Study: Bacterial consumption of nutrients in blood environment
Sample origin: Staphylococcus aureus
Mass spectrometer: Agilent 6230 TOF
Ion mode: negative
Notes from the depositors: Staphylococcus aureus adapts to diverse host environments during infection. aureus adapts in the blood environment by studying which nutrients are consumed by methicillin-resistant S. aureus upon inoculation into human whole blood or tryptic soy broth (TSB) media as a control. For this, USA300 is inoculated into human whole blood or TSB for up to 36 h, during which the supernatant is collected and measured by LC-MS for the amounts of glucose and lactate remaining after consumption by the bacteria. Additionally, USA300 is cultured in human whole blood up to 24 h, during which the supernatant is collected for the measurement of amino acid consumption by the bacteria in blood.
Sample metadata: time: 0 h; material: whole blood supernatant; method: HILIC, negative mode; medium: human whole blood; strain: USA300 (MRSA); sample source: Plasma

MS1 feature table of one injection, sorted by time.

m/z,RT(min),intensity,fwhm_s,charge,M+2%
408.894,14.75,8.4e3,76,-,-
416.899,14.75,7.1e3,37,-,-
331.919,14.77,6.3e3,32,-,-
235.951,14.80,7.2e3,8,-,-
213.019,14.82,8.8e3,44,-,-
474.860,14.83,6.6e3,15,-,-
90.131,14.85,1.7e4,16,-,-
1038.015,14.85,9.4e3,10,-,-
258.923,14.85,6.9e3,9,-,-
196.948,14.87,1.1e4,26,-,-
137.004,14.87,8.8e3,71,-,-
222.951,14.87,8.5e3,16,-,-
234.912,14.87,6.9e3,53,-,-
182.030,14.88,4.1e4,166,-,-
129.975,14.88,2.4e4,151,-,-
1022.570,14.88,9.3e3,8,-,-
57.977,14.90,7.0e3,27,-,-
231.953,14.92,8.6e3,25,-,-
388.883,14.92,7.8e3,38,-,-
340.922,14.92,7.1e3,24,-,-
240.939,14.92,6.9e3,42,-,-
430.865,14.92,6.6e3,46,-,-
364.915,14.92,6.4e3,27,-,-
374.906,14.93,6.6e3,57,-,-
410.889,14.93,6.1e3,27,-,-
284.931,14.95,6.2e3,41,-,-
959.995,14.97,6.5e3,486,-,-
1037.998,15.00,9.7e3,10,-,-
392.894,15.03,6.3e3,19,-,-
550.848,15.05,7.0e3,69,-,-
235.951,15.07,8.6e3,13,-,-
175.969,15.07,6.3e3,12,-,-
282.940,15.08,1.1e4,7,-,-
500.848,15.08,6.2e3,27,-,-
446.893,15.12,7.6e3,92,-,-
178.953,15.13,1.3e4,58,-,-
306.926,15.15,9.6e3,25,-,-
466.869,15.15,6.3e3,20,-,-
316.939,15.17,1.2e4,16,-,-
334.918,15.23,8.1e3,9,-,-
